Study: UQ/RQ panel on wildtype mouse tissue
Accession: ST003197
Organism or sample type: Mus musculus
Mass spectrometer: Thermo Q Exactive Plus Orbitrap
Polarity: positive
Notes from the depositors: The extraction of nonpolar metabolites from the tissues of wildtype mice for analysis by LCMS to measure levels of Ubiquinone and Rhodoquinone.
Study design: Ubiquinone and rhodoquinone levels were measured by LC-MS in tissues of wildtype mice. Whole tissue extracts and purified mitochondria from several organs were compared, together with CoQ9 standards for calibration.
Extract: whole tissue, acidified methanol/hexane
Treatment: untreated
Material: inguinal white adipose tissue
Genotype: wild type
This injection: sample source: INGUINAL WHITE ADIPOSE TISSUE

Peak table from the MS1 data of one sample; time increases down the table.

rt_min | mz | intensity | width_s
5.19 | 661.5 | 1.6e4 | 4
5.19 | 887.2 | 1.1e4 | 2
5.19 | 974.8 | 1.1e4 | 9
5.19 | 748.7 | 1.0e4 | 14
5.20 | 629.5 | 4.2e4 | 16
5.20 | 766.5 | 2.6e4 | 19
5.20 | 901.2 | 1.3e4 | 4
5.20 | 692.5 | 1.2e4 | 22
5.20 | 663.6 | 9.3e3 | 15
5.22 | 750.5 | 1.8e4 | 39
5.22 | 794.7 | 1.5e4 | 15
5.23 | 746.7 | 9.6e3 | 12
5.24 | 618.6 | 3.3e4 | 2
5.24 | 610.6 | 3.1e4 | 19
5.24 | 682.8 | 1.1e4 | 36
5.25 | 637.6 | 2.1e4 | 3
5.25 | 782.6 | 1.1e4 | 43
5.26 | 773.5 | 1.9e4 | 3
5.26 | 656.5 | 1.7e4 | 5
5.26 | 796.6 | 1.1e4 | 8
5.26 | 645.6 | 1.0e4 | 4
5.27 | 970.8 | 4.3e4 | 25
5.27 | 743.5 | 1.9e4 | 11
5.27 | 727.6 | 1.0e4 | 4
5.27 | 722.6 | 1.0e4 | 3
5.28 | 638.7 | 4.0e4 | 4
5.28 | 757.6 | 3.5e4 | 4
5.28 | 717.5 | 2.1e4 | 7
5.28 | 696.6 | 1.6e4 | 4
5.28 | 826.7 | 1.2e4 | 5
5.29 | 837.7 | 4.5e4 | 4
5.29 | 657.5 | 3.2e4 | 9
5.29 | 768.6 | 1.4e4 | 18
5.29 | 668.5 | 1.3e4 | 30
5.29 | 728.6 | 9.2e3 | 17
5.30 | 764.7 | 1.5e4 | 5
5.30 | 995.7 | 1.3e4 | 6
5.30 | 994.8 | 1.3e4 | 5
5.31 | 809.6 | 4.3e4 | 7
5.31 | 783.6 | 4.0e4 | 9
5.31 | 741.6 | 2.4e4 | 6
5.31 | 803.7 | 2.1e4 | 6
5.32 | 821.7 | 3.5e4 | 8
5.32 | 762.7 | 1.8e4 | 6
5.32 | 736.7 | 1.8e4 | 7
5.32 | 984.7 | 1.5e4 | 8
5.32 | 767.6 | 1.3e4 | 2
5.33 | 656.5 | 1.8e4 | 4
5.34 | 822.7 | 3.8e4 | 7
5.34 | 979.7 | 3.5e4 | 13
5.34 | 890.2 | 3.0e4 | 6
5.34 | 643.4 | 2.3e4 | 40
5.34 | 902.2 | 2.0e4 | 11
5.34 | 915.2 | 1.8e4 | 11
5.34 | 824.7 | 1.3e4 | 12
5.34 | 655.6 | 9.2e3 | 6
5.35 | 833.7 | 2.9e4 | 7
5.35 | 694.5 | 1.1e4 | 3
5.36 | 976.7 | 4.0e4 | 8
5.36 | 806.7 | 4.0e4 | 5
5.36 | 903.2 | 2.6e4 | 11
5.36 | 715.6 | 2.2e4 | 6
5.36 | 710.6 | 1.9e4 | 9
5.36 | 889.2 | 1.7e4 | 8
5.36 | 877.2 | 1.5e4 | 5
5.36 | 652.5 | 1.0e4 | 7
5.36 | 714.7 | 9.6e3 | 16
5.37 | 670.4 | 2.1e4 | 21
5.37 | 780.6 | 1.6e4 | 7
5.38 | 613.5 | 4.4e4 | 3
5.38 | 818.7 | 2.7e4 | 9
5.38 | 618.5 | 2.2e4 | 6
5.38 | 704.5 | 1.5e4 | 15
5.39 | 774.6 | 2.0e4 | 30
5.39 | 738.5 | 1.4e4 | 15
5.39 | 640.4 | 1.2e4 | 82
5.40 | 831.7 | 3.7e4 | 10
5.40 | 657.5 | 3.6e4 | 5
5.40 | 812.7 | 2.3e4 | 8
5.40 | 771.6 | 2.2e4 | 5
5.40 | 769.6 | 2.1e4 | 15
5.40 | 666.7 | 1.6e4 | 14
5.41 | 608.6 | 3.5e4 | 2
5.41 | 628.5 | 3.2e4 | 23
5.41 | 639.7 | 2.2e4 | 5
5.41 | 754.5 | 1.0e4 | 21
5.42 | 656.5 | 2.0e4 | 2
5.42 | 994.8 | 1.8e4 | 7
5.42 | 717.5 | 1.3e4 | 8
5.42 | 914.2 | 1.1e4 | 4
5.43 | 699.5 | 4.2e4 | 2
5.43 | 973.7 | 3.1e4 | 11
5.43 | 766.5 | 2.6e4 | 20
5.43 | 730.6 | 2.0e4 | 36
5.43 | 689.5 | 1.6e4 | 6
5.43 | 624.5 | 1.4e4 | 6
5.43 | 987.7 | 1.4e4 | 7
5.43 | 719.5 | 1.4e4 | 28
5.43 | 694.5 | 1.2e4 | 8
5.43 | 763.5 | 1.0e4 | 35
5.44 | 659.5 | 2.5e4 | 34
5.44 | 621.5 | 2.0e4 | 2
5.44 | 697.5 | 1.3e4 | 12
5.44 | 696.5 | 1.1e4 | 12
5.44 | 996.8 | 9.8e3 | 3
5.45 | 757.6 | 2.4e4 | 7
5.45 | 981.7 | 2.4e4 | 19
5.45 | 672.5 | 2.3e4 | 22
5.45 | 815.7 | 2.0e4 | 14
5.45 | 956.8 | 1.9e4 | 7
5.45 | 743.5 | 1.6e4 | 7
5.45 | 904.2 | 1.5e4 | 9
5.46 | 613.6 | 3.2e4 | 10
5.46 | 773.6 | 2.3e4 | 14
5.46 | 916.2 | 1.9e4 | 12
5.46 | 684.4 | 1.2e4 | 14
5.46 | 937.2 | 1.1e4 | 3
5.47 | 991.7 | 3.0e4 | 17
5.47 | 917.2 | 2.0e4 | 5
5.47 | 656.5 | 1.8e4 | 5
5.47 | 696.6 | 1.2e4 | 25
5.47 | 782.7 | 1.2e4 | 15
5.48 | 943.2 | 1.5e4 | 4
5.48 | 651.6 | 9.7e3 | 23
5.49 | 699.5 | 4.5e4 | 2
5.49 | 930.2 | 1.5e4 | 4
5.49 | 639.7 | 1.1e4 | 4
5.50 | 877.8 | 3.1e4 | 4
5.50 | 854.7 | 2.2e4 | 6
5.50 | 692.5 | 1.1e4 | 10
5.50 | 820.6 | 9.9e3 | 6
5.51 | 971.8 | 2.7e4 | 18
5.51 | 792.6 | 1.5e4 | 29
5.52 | 958.7 | 1.9e4 | 31
5.52 | 790.6 | 1.4e4 | 8
5.52 | 660.6 | 1.0e4 | 12
5.54 | 970.8 | 2.7e4 | 12
5.54 | 605.5 | 2.4e4 | 4
5.55 | 832.7 | 1.3e4 | 6
5.56 | 790.7 | 3.7e4 | 6
5.56 | 656.5 | 1.9e4 | 8
5.56 | 612.2 | 1.1e4 | 23
5.56 | 997.8 | 9.9e3 | 4
5.57 | 795.6 | 3.7e4 | 5
5.57 | 786.6 | 3.5e4 | 10
5.57 | 764.7 | 2.9e4 | 3
5.57 | 605.5 | 2.3e4 | 6
5.57 | 757.6 | 1.7e4 | 6
5.57 | 798.6 | 1.3e4 | 12
5.57 | 935.2 | 1.3e4 | 4
5.57 | 743.5 | 1.1e4 | 6
5.58 | 851.7 | 4.5e4 | 9
5.58 | 825.7 | 2.4e4 | 10
5.58 | 893.2 | 1.6e4 | 10
5.58 | 730.7 | 9.0e3 | 18
5.59 | 769.6 | 2.8e4 | 7
5.59 | 791.7 | 2.1e4 | 5
5.59 | 921.2 | 1.1e4 | 8
5.60 | 831.7 | 3.0e4 | 7
5.60 | 765.7 | 1.8e4 | 4
5.60 | 934.2 | 1.7e4 | 6
5.60 | 854.7 | 1.6e4 | 12
5.60 | 684.6 | 9.6e3 | 4
5.61 | 622.6 | 3.0e4 | 3
5.61 | 906.2 | 1.3e4 | 13
5.61 | 738.7 | 9.4e3 | 5
5.62 | 673.5 | 4.0e4 | 21
5.62 | 846.7 | 3.9e4 | 4
5.62 | 992.7 | 2.4e4 | 22
5.62 | 797.6 | 1.5e4 | 4
5.62 | 794.6 | 1.4e4 | 23
5.62 | 947.2 | 1.1e4 | 4
5.63 | 610.6 | 2.3e4 | 7
5.63 | 757.6 | 1.9e4 | 4
5.63 | 892.2 | 1.3e4 | 5
5.64 | 834.7 | 4.6e4 | 6
5.64 | 861.7 | 4.2e4 | 12
5.65 | 831.8 | 2.6e4 | 4
5.65 | 859.8 | 2.1e4 | 4
5.65 | 974.8 | 1.6e4 | 17
5.65 | 823.8 | 1.2e4 | 7
5.65 | 824.7 | 1.0e4 | 6
5.66 | 808.7 | 2.0e4 | 6
5.66 | 905.2 | 1.4e4 | 7
5.66 | 648.6 | 1.2e4 | 13
5.66 | 982.7 | 1.1e4 | 7
5.66 | 652.6 | 1.1e4 | 10
5.66 | 664.6 | 1.1e4 | 4
5.66 | 918.2 | 9.8e3 | 5
5.67 | 773.6 | 2.4e4 | 7
5.67 | 691.5 | 1.9e4 | 39
5.68 | 657.5 | 3.5e4 | 5
5.68 | 628.5 | 2.8e4 | 9
5.68 | 829.6 | 2.2e4 | 3
5.68 | 978.7 | 1.9e4 | 25
5.68 | 633.6 | 1.7e4 | 3
5.68 | 656.5 | 1.6e4 | 7
5.68 | 620.5 | 1.5e4 | 14
5.68 | 995.7 | 1.2e4 | 6
5.68 | 765.5 | 1.1e4 | 11
5.68 | 637.4 | 1.0e4 | 58
5.69 | 851.7 | 3.2e4 | 10
5.69 | 757.6 | 2.5e4 | 6
5.69 | 646.6 | 1.7e4 | 11
5.69 | 695.5 | 1.2e4 | 18
5.69 | 668.6 | 1.1e4 | 18
5.69 | 698.8 | 1.1e4 | 16
5.70 | 840.8 | 3.8e4 | 7
5.70 | 617.5 | 3.2e4 | 6
5.70 | 863.8 | 2.4e4 | 5
5.70 | 610.2 | 2.0e4 | 12
5.70 | 972.8 | 1.8e4 | 9
5.72 | 945.8 | 3.7e4 | 6
5.72 | 623.5 | 3.0e4 | 9
5.73 | 657.5 | 3.6e4 | 5
5.73 | 610.6 | 2.8e4 | 18
5.73 | 993.7 | 2.5e4 | 17
5.73 | 675.5 | 2.3e4 | 12
5.73 | 600.5 | 2.3e4 | 3
5.73 | 773.5 | 2.1e4 | 4
5.73 | 665.6 | 1.7e4 | 7
5.73 | 780.6 | 1.5e4 | 5
5.73 | 829.6 | 1.3e4 | 4
5.73 | 682.5 | 1.1e4 | 21
5.73 | 980.7 | 1.1e4 | 4
5.73 | 652.5 | 9.8e3 | 28
5.74 | 617.5 | 3.1e4 | 6
5.74 | 771.6 | 2.1e4 | 17
5.74 | 797.6 | 1.9e4 | 5
5.74 | 656.5 | 1.8e4 | 5
5.74 | 735.5 | 1.3e4 | 15
5.74 | 743.5 | 1.2e4 | 7
5.74 | 805.6 | 1.1e4 | 7
5.75 | 602.5 | 3.6e4 | 6
5.75 | 856.7 | 2.8e4 | 4
5.75 | 983.7 | 2.6e4 | 12
5.76 | 621.5 | 2.9e4 | 4
5.76 | 624.5 | 1.3e4 | 4
5.76 | 700.5 | 1.3e4 | 14
5.76 | 697.4 | 1.2e4 | 10
5.76 | 907.2 | 9.5e3 | 7
5.77 | 919.2 | 1.7e4 | 14
5.77 | 973.8 | 1.7e4 | 9
5.77 | 698.4 | 1.5e4 | 10
5.77 | 706.5 | 1.0e4 | 42
5.78 | 619.5 | 3.0e4 | 14
5.78 | 932.8 | 2.6e4 | 14
5.78 | 933.2 | 1.8e4 | 6
5.78 | 773.5 | 1.8e4 | 4
5.78 | 610.2 | 1.7e4 | 9
5.78 | 718.5 | 1.1e4 | 11
5.78 | 983.3 | 9.7e3 | 7
5.78 | 618.6 | 9.7e3 | 4
5.78 | 697.7 | 9.1e3 | 10
5.79 | 686.4 | 4.6e4 | 31
5.79 | 743.5 | 1.4e4 | 5
5.80 | 629.5 | 4.1e4 | 37
5.80 | 930.8 | 2.6e4 | 9
5.80 | 994.7 | 1.6e4 | 15
5.80 | 932.2 | 1.5e4 | 7
5.80 | 920.2 | 1.4e4 | 9
5.81 | 906.8 | 4.1e4 | 9
5.81 | 974.8 | 1.3e4 | 4
5.81 | 724.5 | 1.0e4 | 9
5.82 | 636.7 | 2.8e4 | 6
5.83 | 700.6 | 1.2e4 | 12
5.83 | 802.8 | 9.0e3 | 5
5.84 | 657.5 | 3.0e4 | 4
5.84 | 773.6 | 2.4e4 | 4
5.84 | 621.6 | 1.7e4 | 5
5.84 | 648.5 | 1.4e4 | 3
5.84 | 661.5 | 1.3e4 | 4
5.84 | 754.5 | 9.6e3 | 12
5.84 | 818.6 | 9.4e3 | 14
5.85 | 956.7 | 2.6e4 | 7
5.85 | 856.7 | 1.5e4 | 6
5.85 | 704.5 | 1.4e4 | 22
5.85 | 728.5 | 8.7e3 | 14
5.86 | 672.5 | 2.2e4 | 26
5.87 | 622.4 | 1.9e4 | 10
5.87 | 908.2 | 1.6e4 | 18
5.87 | 605.5 | 1.6e4 | 10
5.89 | 757.6 | 2.0e4 | 7
5.89 | 903.2 | 1.6e4 | 8
5.89 | 621.6 | 1.5e4 | 6
5.90 | 674.4 | 4.0e4 | 8
5.90 | 878.8 | 3.8e4 | 12
5.90 | 657.5 | 3.1e4 | 4
5.90 | 828.7 | 2.0e4 | 4
5.90 | 766.6 | 1.7e4 | 4
5.90 | 617.5 | 1.6e4 | 9
5.90 | 883.2 | 1.5e4 | 7
5.90 | 950.2 | 1.4e4 | 4
5.90 | 896.2 | 1.4e4 | 12
5.90 | 869.2 | 1.0e4 | 8
5.91 | 854.7 | 3.6e4 | 7
5.91 | 923.2 | 2.4e4 | 11
5.92 | 910.2 | 1.8e4 | 10
5.94 | 792.7 | 3.5e4 | 6
5.94 | 827.7 | 2.6e4 | 8
5.94 | 949.2 | 2.0e4 | 10
5.94 | 773.6 | 1.9e4 | 6
5.94 | 648.6 | 1.6e4 | 7
5.94 | 633.5 | 1.4e4 | 8
5.94 | 743.5 | 1.3e4 | 7
5.94 | 834.6 | 1.1e4 | 16
5.94 | 678.6 | 8.9e3 | 15
5.95 | 771.6 | 3.2e4 | 4
5.95 | 659.5 | 2.2e4 | 23
5.95 | 693.5 | 2.0e4 | 23
5.95 | 897.2 | 1.7e4 | 6
5.95 | 660.7 | 1.6e4 | 8
5.95 | 719.5 | 1.3e4 | 14
5.95 | 728.6 | 9.2e3 | 4
5.96 | 658.5 | 3.0e4 | 94
5.96 | 960.7 | 2.9e4 | 14
5.96 | 766.5 | 2.4e4 | 26
5.96 | 936.2 | 2.3e4 | 11
5.96 | 656.5 | 2.0e4 | 17
5.96 | 895.2 | 1.6e4 | 15
5.96 | 916.2 | 1.4e4 | 7
5.96 | 929.2 | 9.3e3 | 6
5.97 | 629.5 | 4.1e4 | 13
5.97 | 657.5 | 3.6e4 | 3
5.97 | 686.4 | 3.1e4 | 13
5.97 | 858.7 | 3.0e4 | 12
5.97 | 757.6 | 2.1e4 | 6
5.97 | 653.5 | 2.0e4 | 25
5.97 | 924.2 | 2.0e4 | 10
5.97 | 628.6 | 1.9e4 | 17
5.97 | 614.8 | 1.6e4 | 12
5.97 | 882.2 | 1.6e4 | 10
5.97 | 911.2 | 1.3e4 | 9
5.97 | 780.6 | 1.1e4 | 10
5.97 | 822.6 | 1.0e4 | 27
5.97 | 698.7 | 1.0e4 | 5
5.98 | 771.6 | 3.6e4 | 4
5.98 | 749.5 | 1.4e4 | 24
5.98 | 633.6 | 1.4e4 | 42
5.98 | 768.6 | 1.2e4 | 41
5.99 | 805.6 | 1.3e4 | 9
6.00 | 668.6 | 1.7e4 | 4
6.01 | 857.7 | 4.2e4 | 4
6.01 | 615.6 | 3.5e4 | 4
6.01 | 657.5 | 3.3e4 | 2
6.01 | 605.5 | 2.0e4 | 3
6.01 | 829.6 | 1.9e4 | 7
6.01 | 779.6 | 1.2e4 | 54
6.01 | 698.7 | 1.2e4 | 27
6.01 | 682.6 | 1.0e4 | 23
6.02 | 823.7 | 3.6e4 | 2
6.02 | 951.8 | 3.4e4 | 3
6.02 | 862.8 | 2.5e4 | 14
6.02 | 836.7 | 1.7e4 | 7
6.02 | 714.6 | 1.4e4 | 8
6.02 | 680.6 | 9.5e3 | 19
6.02 | 652.6 | 8.8e3 | 9
6.03 | 612.5 | 3.7e4 | 6
6.03 | 675.5 | 2.2e4 | 6
6.03 | 730.6 | 1.9e4 | 22
6.03 | 651.6 | 1.3e4 | 9
6.03 | 780.6 | 1.2e4 | 10
6.03 | 715.6 | 1.1e4 | 7
6.03 | 689.5 | 1.1e4 | 5
6.03 | 981.7 | 9.3e3 | 6
6.04 | 672.5 | 2.1e4 | 14
6.04 | 794.6 | 1.4e4 | 14
6.04 | 962.2 | 1.3e4 | 6
6.04 | 718.5 | 1.1e4 | 20
6.04 | 649.5 | 1.1e4 | 3
6.05 | 615.6 | 3.8e4 | 11
6.05 | 605.5 | 2.1e4 | 6
6.05 | 824.7 | 1.7e4 | 2
6.05 | 975.8 | 1.4e4 | 16
6.05 | 982.3 | 1.0e4 | 12
6.05 | 692.6 | 9.6e3 | 15
6.06 | 641.6 | 4.4e4 | 5
6.06 | 825.6 | 2.0e4 | 15
6.06 | 626.6 | 1.3e4 | 6
6.07 | 829.6 | 1.9e4 | 14
6.07 | 800.6 | 1.8e4 | 15
6.07 | 966.8 | 1.5e4 | 20
6.07 | 638.6 | 9.7e3 | 3
6.08 | 857.7 | 4.6e4 | 6
6.08 | 686.4 | 4.1e4 | 11
6.08 | 602.5 | 2.6e4 | 11
6.08 | 995.7 | 2.5e4 | 6
6.08 | 619.5 | 2.4e4 | 3
6.08 | 979.8 | 2.0e4 | 7
6.08 | 974.8 | 2.0e4 | 6
6.08 | 986.7 | 1.9e4 | 32
6.08 | 625.5 | 1.8e4 | 6
6.08 | 700.4 | 1.8e4 | 6
6.08 | 711.5 | 1.3e4 | 13
6.08 | 694.6 | 1.1e4 | 7
6.08 | 980.3 | 1.0e4 | 10
6.09 | 946.9 | 1.9e4 | 7
6.09 | 661.5 | 1.4e4 | 4
6.09 | 696.6 | 1.2e4 | 10
6.09 | 921.2 | 1.1e4 | 7
